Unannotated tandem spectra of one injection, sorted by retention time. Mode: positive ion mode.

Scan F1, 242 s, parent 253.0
84.6   17, 122.9   21, 123.0   22, 132.9   26, 138.9   21, 140.5   21, 141.0   29, 150.2   34, 151.8   25, 160.9   23, 164.1   28, 167.5   19, 178.9   17, 180.9   26, 180.9   51, 180.9   23, 183.1   25, 185.9   26, 187.9   29, 194.9   17, 198.9   97, 199.9   44, 200.9   20, 204.0   18, 208.9   17, 214.9   20, 216.9   57, 218.0   20, 233.9   28, 235.0   100, 236.0   27, 236.8   17, 236.9   20, 236.9   20, 237.0   48, 252.9   35

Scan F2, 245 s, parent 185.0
61.0   18, 89.0   34, 98.0   37, 98.5   34, 101.8   35, 107.0   36, 107.6   8, 116.0   33, 116.9   22, 117.0   25, 120.9   28, 125.0   100, 126.0   27, 127.9   41, 133.9   25, 134.0   76, 134.2   13, 134.5   64, 134.9   22, 135.4   8, 136.9   31, 138.4   23, 141.0   14, 141.4   8, 143.0   24, 143.5   31, 145.9   38, 147.9   20, 153.0   24, 155.0   6, 164.0   47, 168.0   27, 175.0   28, 176.0   25

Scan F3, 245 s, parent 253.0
85.8   21, 110.1   16, 130.9   20, 138.9   22, 157.3   15, 166.6   16, 168.9   16, 171.0   20, 177.0   22, 177.4   26, 180.9   21, 180.9   20, 183.9   24, 185.9   20, 192.9   16, 194.9   15, 198.9   100, 199.9   16, 200.9   26, 202.4   21, 205.9   19, 210.9   19, 212.9   20, 213.9   22, 216.0   16, 216.9   68, 217.0   17, 217.9   20, 221.9   20, 231.4   27, 234.9   31, 235.9   16, 236.8   16, 251.0   18, 252.6   18, 253.0   18

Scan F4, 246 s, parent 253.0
74.4   14, 91.2   18, 91.7   21, 113.0   18, 127.7   16, 134.1   25, 136.8   24, 139.0   12, 143.0   16, 148.4   21, 164.1   24, 165.9   16, 175.7   11, 176.9   19, 180.9   12, 185.9   19, 198.9   79, 199.1   23, 199.9   23, 202.1   19, 202.3   20, 203.9   16, 208.9   38, 212.9   23, 216.9   71, 217.9   19, 218.9   42, 230.9   32, 232.4   25, 233.4   19, 235.0   100, 236.0   29, 248.9   12, 252.9   52, 253.0   23, 253.0   13

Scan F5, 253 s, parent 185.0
77.0   15, 89.0   24, 89.0   21, 91.4   16, 98.0   22, 98.0   18, 98.4   11, 99.1   9, 104.9   20, 107.0   17, 116.0   58, 116.5   19, 116.9   14, 117.6   7, 120.9   17, 125.0   24, 127.0   25, 128.9   18, 132.9   19, 134.0   100, 134.9   18, 135.0   7, 136.9   7, 137.9   12, 139.0   13, 139.0   7, 141.0   18, 143.0   38, 154.0   18, 157.0   15, 164.0   9, 165.0   7, 169.9   17, 175.0   16, 177.0   15, 177.9   22

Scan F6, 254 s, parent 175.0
66.1   19, 81.0   30, 94.8   15, 101.9   22, 108.7   24, 116.0   10, 116.9   19, 120.9   5, 121.0   20, 125.0   23, 127.0   28, 132.0   14, 134.0   29, 134.9   21, 138.9   38, 140.0   20, 140.8   11, 141.0   21, 151.0   22, 157.0   35, 165.6   10, 170.4   11, 175.0   100

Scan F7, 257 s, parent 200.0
55.8   35, 59.9   35, 61.6   36, 81.6   30, 82.7   26, 83.2   35, 86.1   31, 88.8   31, 95.4   28, 101.9   46, 106.4   46, 107.0   28, 116.9   39, 116.9   36, 121.0   28, 122.6   31, 122.9   69, 137.4   28, 139.0   63, 140.0   31, 141.0   100, 142.9   26, 147.0   39, 151.0   43, 157.0   72, 158.0   39, 159.0   59, 162.5   43, 168.0   35, 175.0   69, 176.0   43, 177.0   62, 180.0   28, 186.9   32, 194.0   28, 200.0   41

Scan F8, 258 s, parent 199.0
45.5   23, 48.1   24, 60.1   21, 67.8   28, 72.7   28, 79.3   30, 94.1   20, 94.2   25, 99.5   17, 100.3   25, 102.5   20, 113.0   22, 117.0   18, 121.0   53, 123.0   29, 134.9   26, 135.9   21, 138.1   29, 139.0   54, 140.0   18, 141.0   18, 141.0   18, 151.0   32, 152.5   20, 153.0   16, 154.1   27, 157.0   100, 157.4   19, 158.0   16, 159.0   45, 169.0   16, 175.0   36, 177.0   59, 178.0   26, 178.9   17, 199.0   17

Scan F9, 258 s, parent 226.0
105.0   46, 121.0   43, 129.0   37, 132.9   41, 134.9   42, 139.0   38, 140.0   47, 141.0   56, 145.0   38, 148.9   39, 149.0   31, 153.0   27, 153.1   19, 157.0   42, 157.9   39, 160.9   36, 175.0   83, 176.0   42, 185.0   100, 187.3   30, 191.9   57, 193.0   13, 196.9   34, 199.0   36, 201.0   43, 205.0   31, 209.9   35

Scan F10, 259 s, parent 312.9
53.5   24, 72.3   29, 129.5   37, 141.1   30, 173.0   24, 174.9   29, 175.2   20, 184.0   30, 184.5   11, 198.9   22, 209.9   22, 212.5   22, 235.0   27, 236.9   29, 237.5   20, 244.6   41, 246.9   22, 258.9   63, 258.9   35, 259.9   33, 260.9   34, 260.9   22, 261.9   37, 272.9   44, 276.9   58, 276.9   26, 277.9   20, 278.9   29, 281.9   35, 289.4   29, 290.9   16, 294.9   100, 295.9   30, 296.9   15, 300.9   23, 313.2   21

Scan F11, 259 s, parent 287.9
46.8   46, 131.0   37, 131.1   57, 134.0   56, 138.9   56, 153.9   19, 159.0   48, 160.9   58, 181.0   31, 186.9   14, 194.9   70, 198.9   100, 200.9   46, 201.1   65, 210.9   48, 220.6   37, 221.9   43, 226.9   43, 228.9   43, 229.9   43, 235.0   60, 244.9   32, 253.4   47, 257.9   44, 262.9   43, 264.9   40

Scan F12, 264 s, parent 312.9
52.1   44, 106.9   45, 108.1   42, 127.9   46, 135.0   38, 136.2   45, 162.9   31, 173.1   34, 173.8   49, 194.9   39, 196.9   59, 202.8   35, 207.1   50, 211.9   55, 214.9   37, 225.9   41, 228.0   34, 233.9   53, 236.9   51, 249.0   36, 255.6   35, 257.3   49, 258.9   49, 258.9   46, 259.7   50, 260.9   33, 261.9   50, 261.9   41, 267.9   44, 276.9   100, 277.9   45, 278.9   45, 279.9   44, 294.9   66, 295.9   66, 296.9   41

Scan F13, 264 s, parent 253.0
96.0   28, 97.4   18, 114.7   20, 121.4   21, 139.0   16, 155.2   13, 156.7   21, 158.9   25, 162.1   21, 163.9   18, 165.9   24, 175.0   20, 179.9   17, 183.9   25, 198.9   100, 199.9   21, 201.3   21, 201.9   32, 205.9   16, 208.4   26, 208.9   19, 212.0   25, 216.9   37, 217.0   24, 217.9   15, 218.9   23, 224.7   26, 229.1   24, 232.9   20, 234.9   23, 234.9   82, 235.6   19, 235.9   25, 236.9   26, 242.9   28, 253.0   25

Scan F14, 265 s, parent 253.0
50.8   16, 66.2   19, 79.7   16, 82.5   14, 95.7   21, 99.7   14, 117.4   19, 126.4   13, 137.9   14, 139.0   23, 149.9   15, 158.9   15, 167.6   18, 173.0   16, 180.9   16, 182.9   17, 185.6   14, 191.9   19, 193.0   18, 195.7   17, 198.9   70, 199.3   18, 200.9   14, 200.9   21, 201.8   19, 201.9   13, 203.0   15, 208.9   14, 216.9   48, 223.4   23, 231.9   15, 235.0   100, 235.9   14, 236.9   37, 241.1   13, 249.9   13

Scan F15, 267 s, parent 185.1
67.6   19, 85.0   13, 89.0   17, 98.0   17, 98.0   14, 98.5   23, 98.5   16, 99.0   17, 99.9   16, 100.9   17, 103.0   18, 107.0   29, 115.0   19, 116.0   33, 116.0   17, 116.5   17, 120.0   18, 125.0   37, 125.5   22, 134.0   100, 134.0   12, 134.5   18, 134.9   25, 135.0   12, 135.9   19, 139.0   36, 146.0   21, 153.0   12, 157.0   13, 161.3   15, 164.0   19, 168.9   15, 169.0   17, 171.0   19, 173.0   21, 177.0   22

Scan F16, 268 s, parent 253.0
50.0   18, 67.6   21, 69.9   19, 78.3   16, 83.7   25, 86.1   17, 89.5   16, 91.4   17, 98.2   19, 105.3   21, 106.2   19, 115.5   24, 148.0   19, 151.1   24, 156.0   19, 157.0   15, 172.6   17, 175.0   33, 175.6   20, 186.0   17, 189.0   19, 198.9   56, 199.5   17, 200.9   24, 203.9   20, 208.9   24, 209.9   16, 213.9   23, 216.0   18, 216.9   100, 217.0   24, 217.9   16, 218.9   24, 230.9   17, 232.9   28, 234.9   92

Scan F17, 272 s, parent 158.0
88.9   28, 106.2   28, 108.0   22, 116.9   17, 122.3   12, 125.5   31, 126.0   25, 128.1   17, 134.0   100, 134.9   37, 135.0   19, 136.0   25, 143.0   30, 143.2   10, 153.0   23

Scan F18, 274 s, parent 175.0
48.7   22, 77.0   23, 89.0   31, 98.4   10, 107.0   28, 116.0   28, 116.9   24, 122.9   25, 123.7   20, 134.9   28, 138.9   49, 143.0   22, 157.0   100, 158.0   27, 159.0   24, 159.0   19, 159.0   31, 175.0   70

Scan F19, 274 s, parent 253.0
67.1   21, 82.9   14, 104.8   12, 116.0   17, 122.0   17, 127.9   6, 145.9   16, 148.6   13, 150.9   15, 152.9   10, 156.9   7, 180.9   18, 181.2   4, 194.9   19, 198.9   45, 199.9   13, 200.0   11, 200.9   43, 201.9   10, 201.9   12, 203.9   26, 208.9   11, 215.1   14, 216.9   52, 217.9   13, 218.0   18, 230.5   11, 231.9   20, 232.9   14, 235.0   100, 236.9   18, 237.5   15, 239.0   10, 253.0   20, 253.0   15

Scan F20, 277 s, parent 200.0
58.2   23, 62.6   21, 107.0   27, 111.8   22, 114.3   15, 116.6   26, 119.0   23, 120.9   20, 122.9   100, 124.9   24, 134.6   23, 134.9   19, 136.0   22, 139.0   36, 139.0   21, 140.0   23, 141.0   62, 148.7   24, 151.0   22, 153.0   16, 156.7   19, 157.0   52, 158.0   19, 159.0   19, 161.0   31, 161.0   26, 167.0   17, 169.0   23, 175.0   25, 176.0   53, 176.0   22, 176.9   17, 177.0   41, 193.0   23, 194.0   21, 200.0   22

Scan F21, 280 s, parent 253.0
47.5   33, 65.8   26, 78.6   26, 91.0   33, 91.5   26, 109.7   22, 109.9   22, 128.6   23, 129.8   25, 149.9   21, 152.9   33, 153.4   30, 164.9   35, 173.9   25, 175.0   24, 180.9   28, 181.9   30, 193.9   31, 195.9   24, 198.8   26, 198.9   100, 200.9   62, 208.9   28, 210.4   28, 215.0   24, 216.9   52, 216.9   61, 217.9   32, 218.8   38, 218.9   60, 224.3   33, 228.1   21, 234.9   30, 234.9   65, 248.4   39, 253.0   32

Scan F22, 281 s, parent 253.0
53.4   21, 53.6   26, 67.6   24, 110.9   19, 125.0   21, 139.0   16, 140.9   19, 146.0   20, 156.8   38, 160.0   16, 165.9   23, 169.0   28, 175.1   15, 175.9   24, 177.9   17, 180.9   43, 184.9   17, 191.9   22, 194.9   27, 195.6   27, 198.9   17, 198.9   21, 199.4   18, 200.9   24, 201.9   21, 203.9   21, 208.9   17, 212.0   22, 216.9   18, 216.9   56, 232.9   29, 234.9   100, 235.0   16, 236.0   19, 237.0   21, 238.9   18

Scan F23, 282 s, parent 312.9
125.5   29, 174.9   30, 213.4   21, 214.9   9, 215.9   35, 218.9   36, 224.9   40, 224.9   32, 242.9   31, 243.9   44, 258.9   34, 260.0   33, 261.0   11, 265.9   45, 268.9   34, 276.8   17, 276.9   27, 279.2   6, 281.9   22, 288.9   29, 290.9   21, 291.2   15, 294.9   100, 296.9   24, 312.9   24

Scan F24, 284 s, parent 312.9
77.0   40, 112.5   21, 123.0   27, 125.9   26, 128.9   26, 131.0   33, 133.7   11, 143.0   22, 169.1   36, 170.0   25, 182.9   35, 192.9   31, 228.4   35, 238.9   37, 240.1   39, 246.9   36, 253.4   28, 257.0   25, 258.9   32, 259.0   8, 261.9   10, 262.0   35, 263.2   13, 269.4   27, 276.0   17, 276.9   23, 277.6   13, 278.9   24, 286.9   28, 290.9   52, 294.9   100, 296.9   33, 312.9   28

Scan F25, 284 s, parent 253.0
61.7   9, 68.4   14, 93.9   13, 112.9   16, 119.6   16, 121.0   16, 122.1   19, 139.8   13, 149.3   11, 159.7   5, 164.0   15, 173.0   22, 178.9   12, 179.0   19, 180.9   11, 181.9   8, 186.2   15, 192.9   15, 194.9   16, 198.0   9, 198.9   24, 199.9   4, 205.0   19, 206.5   5, 208.4   14, 208.9   13, 216.9   27, 217.0   12, 217.9   16, 218.1   4, 218.9   9, 222.4   9, 235.0   100, 235.9   9, 236.9   16, 253.0   11

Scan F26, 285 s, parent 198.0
53.0   25, 69.3   44, 73.8   27, 77.8   31, 80.1   29, 112.0   28, 116.9   54, 118.9   34, 119.0   29, 121.0   87, 121.6   25, 122.0   28, 122.9   30, 134.6   33, 136.7   34, 139.0   66, 139.0   32, 139.0   100, 141.0   61, 142.0   31, 149.0   28, 152.9   27, 157.0   90, 157.0   29, 158.0   25, 158.9   25, 159.0   53, 168.1   32, 168.9   25, 169.0   28, 175.0   86, 175.0   36, 176.0   23, 177.0   47, 178.9   25, 179.4   25

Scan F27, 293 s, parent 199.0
61.2   16, 68.8   25, 83.8   5, 91.8   22, 105.7   16, 107.0   6, 107.0   29, 113.5   23, 116.9   24, 117.2   20, 118.1   16, 121.0   28, 122.0   15, 122.9   13, 129.0   24, 138.5   5, 139.0   38, 139.9   17, 141.0   25, 145.0   22, 151.0   23, 157.0   100, 157.0   58, 157.0   11, 159.0   22, 161.9   19, 169.0   19, 171.0   21, 175.0   51, 176.0   24, 177.0   36, 178.0   14, 194.6   21, 194.9   27, 195.0   22, 195.1   7

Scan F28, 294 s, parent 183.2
89.0   29, 89.1   7, 89.1   10, 89.7   10, 98.0   19, 98.5   28, 107.0   35, 109.5   27, 116.0   27, 116.9   30, 120.9   23, 125.0   100, 125.1   10, 125.5   26, 126.9   24, 134.0   73, 134.8   9, 135.0   29, 135.1   15, 143.0   37, 143.5   27, 143.6   9, 143.8   5, 145.5   38, 153.0   10, 155.0   32, 157.0   31, 157.0   25, 164.0   34, 167.0   16, 177.0   21

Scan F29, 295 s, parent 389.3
55.4   12, 134.9   24, 135.0   32, 139.1   21, 149.0   32, 157.7   22, 174.0   30, 185.0   30, 202.1   24, 230.1   20, 233.3   20, 233.9   33, 238.9   23, 245.9   26, 262.8   22, 269.2   30, 282.9   18, 284.9   18, 291.4   34, 301.9   20, 303.9   20, 308.9   28, 311.9   24, 319.9   28, 320.9   18, 323.1   18, 330.0   32, 332.8   16, 336.9   30, 336.9   24, 345.2   20, 346.9   18, 354.9   14, 376.8   35, 387.2   14, 389.2   100

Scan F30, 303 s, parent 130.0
116.7   40, 116.9   100

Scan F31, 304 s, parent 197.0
50.6   16, 52.5   18, 53.0   17, 62.8   25, 78.2   21, 97.9   27, 98.6   29, 100.4   16, 117.0   18, 118.9   14, 120.9   16, 121.0   21, 123.0   19, 128.0   25, 132.9   15, 139.0   20, 139.0   33, 139.9   19, 144.4   12, 151.2   16, 152.9   23, 153.0   13, 157.0   41, 159.0   18, 160.0   18, 161.2   15, 163.0   18, 170.4   26, 175.0   100, 175.0   48, 175.1   7, 176.0   20, 177.0   17, 180.9   19, 195.0   22

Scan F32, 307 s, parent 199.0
48.3   23, 60.3   25, 64.2   37, 71.3   24, 73.4   32, 75.1   26, 75.2   28, 79.6   28, 87.3   23, 110.1   36, 111.6   25, 121.0   64, 122.0   28, 124.9   34, 132.4   30, 138.9   94, 139.0   60, 141.0   29, 142.4   30, 142.9   24, 152.1   33, 157.0   100, 159.0   75, 162.1   39, 164.0   42, 167.0   33, 167.1   30, 169.9   32, 171.0   28, 174.9   30, 175.0   26, 175.7   27, 177.0   30, 179.4   25, 193.0   27, 195.9   24

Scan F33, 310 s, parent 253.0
56.0   32, 68.5   31, 75.0   33, 78.7   32, 84.4   49, 85.3   32, 134.9   34, 141.4   17, 155.0   30, 157.0   32, 158.5   20, 158.9   29, 160.9   35, 175.0   22, 180.9   38, 180.9   28, 183.9   25, 192.7   23, 194.9   18, 196.1   21, 198.9   51, 199.9   27, 208.9   36, 210.0   37, 210.9   34, 214.9   23, 216.9   68, 217.0   34, 217.9   18, 230.9   39, 235.0   100, 235.9   43, 237.0   22, 238.9   35, 248.9   18, 253.0   25

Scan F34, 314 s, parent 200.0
55.2   17, 66.4   21, 79.3   25, 85.2   27, 89.9   27, 92.8   18, 108.6   19, 109.2   15, 118.8   19, 122.9   42, 123.9   24, 134.9   26, 139.0   40, 139.8   18, 140.0   22, 141.0   54, 142.0   24, 157.0   100, 159.0   53, 169.0   32, 169.9   20, 175.0   68, 177.0   21, 181.0   21, 193.0   34

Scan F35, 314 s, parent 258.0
55.0   27, 61.7   28, 96.2   57, 107.0   35, 125.0   39, 158.0   43, 165.0   50, 172.2   11, 176.4   49, 189.8   40, 194.9   29, 198.9   40, 198.9   71, 200.0   28, 200.9   63, 208.1   49, 208.4   31, 212.9   25, 216.9   46, 216.9   49, 218.0   49, 218.9   28, 220.9   35, 222.9   54, 232.9   45, 234.9   100, 236.9   34, 237.9   26, 240.3   26, 250.9   24, 253.0   50, 255.0   39

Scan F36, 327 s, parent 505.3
101.1   18, 208.5   13, 217.1   30, 237.0   12, 238.9   22, 289.4   23, 297.5   20, 302.9   19, 321.4   20, 324.9   14, 330.9   16, 338.9   18, 341.9   18, 350.9   18, 357.8   12, 369.0   9, 371.9   17, 380.8   19, 403.3   8, 418.2   25, 437.6   18, 463.8   9, 464.2   5, 505.3   23, 505.3   100, 505.4   20

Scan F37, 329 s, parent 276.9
102.0   28, 116.9   17, 127.9   24, 134.9   31, 135.9   5, 137.4   29, 145.0   24, 153.0   22, 153.1   24, 172.1   22, 180.9   16, 180.9   25, 182.0   12, 182.6   7, 183.9   38, 192.9   21, 194.9   25, 198.9   100, 199.1   5, 216.9   58, 217.9   28, 226.9   43, 230.9   29, 232.0   7, 232.3   9, 235.0   47, 235.0   24, 236.0   16, 236.6   13, 236.9   16, 237.0   10, 237.9   48, 242.9   42, 248.9   39, 253.0   20, 255.0   19

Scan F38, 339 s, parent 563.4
113.1   22, 133.1   12, 173.1   43, 173.1   22, 175.4   16, 181.0   23, 220.9   32, 224.1   26, 248.2   18, 261.1   30, 302.2   22, 327.1   21, 351.0   21, 352.0   13, 363.2   26, 378.7   15, 419.6   16, 424.8   11, 430.3   26, 449.9   16, 488.8   18, 502.8   25, 514.8   25, 545.3   27, 559.2   16, 563.4   100

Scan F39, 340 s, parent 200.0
49.2   24, 53.9   23, 58.0   22, 67.7   15, 87.2   20, 88.2   33, 111.7   34, 116.0   17, 116.9   25, 118.5   33, 120.9   45, 122.9   29, 129.7   35, 130.2   29, 134.9   37, 138.9   100, 139.0   26, 139.9   20, 141.0   25, 141.1   18, 152.0   26, 152.3   22, 153.0   28, 156.5   9, 157.0   29, 159.0   51, 161.0   16, 164.9   33, 168.0   28, 169.0   20, 170.5   20, 175.0   54, 176.0   26, 177.0   83, 179.4   17, 189.0   23

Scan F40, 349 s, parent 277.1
48.4   3, 51.0   40, 65.6   31, 86.0   23, 110.1   32, 134.9   22, 153.0   19, 156.7   40, 160.9   22, 162.9   38, 178.9   35, 181.9   22, 185.9   23, 186.0   8, 186.4   42, 194.9   40, 196.9   26, 198.9   13, 199.2   12, 201.9   30, 206.1   31, 210.9   35, 213.9   28, 216.9   28, 217.9   35, 218.9   33, 225.9   35, 234.9   100, 238.0   19, 242.9   38, 254.1   28, 277.1   17

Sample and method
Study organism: Actinomyces
Instrument: maXis
Study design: Fractions of extracts from 39 marine-derived actinomycete bacterial strains were analysed by LC-MS for natural product discovery. Solvent blanks are interspersed between samples. No experimental comparison is designed.
Dataset: ICBG Stuffs Upload
